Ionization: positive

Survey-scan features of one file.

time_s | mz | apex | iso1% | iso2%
348 | 275.644 | 4.0e3 | - | -
348 | 516.306 | 2.1e4 | 23 | -
348 | 578.278 | 1.2e4 | 30 | -
348 | 494.554 | 8.3e3 | - | -
348 | 308.616 | 6.8e3 | 38 | -
348 | 258.650 | 4.6e3 | 48 | -
348 | 578.272 | 1.1e4 | - | -
349 | 482.325 | 3.9e3 | 27 | -
350 | 255.193 | 1.6e4 | - | -
350 | 304.297 | 1.2e4 | - | -
351 | 635.250 | 4.4e3 | 32 | -
351 | 322.295 | 3.7e3 | - | -
351 | 185.114 | 6.9e3 | - | -
351 | 256.299 | 5.8e3 | - | -
352 | 511.156 | 1.8e4 | 28 | 6
352 | 343.244 | 1.6e4 | 19 | -
352 | 527.131 | 1.3e4 | 24 | 15
352 | 321.261 | 9.6e3 | - | -
352 | 284.295 | 1.1e4 | - | -
352 | 126.989 | 4.5e3 | - | -
352 | 659.249 | 1.3e4 | 28 | 8
352 | 643.280 | 7.9e3 | 32 | -
353 | 330.127 | 9.2e3 | 10 | -
353 | 258.623 | 3.8e3 | 33 | -
353 | 478.294 | 2.8e4 | 22 | -
353 | 337.273 | 1.5e4 | 24 | -
353 | 415.352 | 1.2e4 | 24 | -
353 | 362.274 | 5.6e3 | 18 | -
353 | 473.197 | 5.1e3 | - | -
353 | 526.288 | 5.0e3 | - | -
353 | 361.273 | 2.4e4 | 22 | 4
354 | 497.197 | 3.9e3 | - | -
354 | 502.292 | 2.5e4 | 27 | -
354 | 503.292 | 5.7e3 | - | -
354 | 568.338 | 4.4e3 | - | -
354 | 542.320 | 2.0e4 | 24 | -
354 | 604.291 | 8.9e3 | 34 | -
354 | 321.625 | 5.8e3 | - | -
354 | 319.192 | 4.3e3 | 21 | -
355 | 321.620 | 5.3e3 | - | -
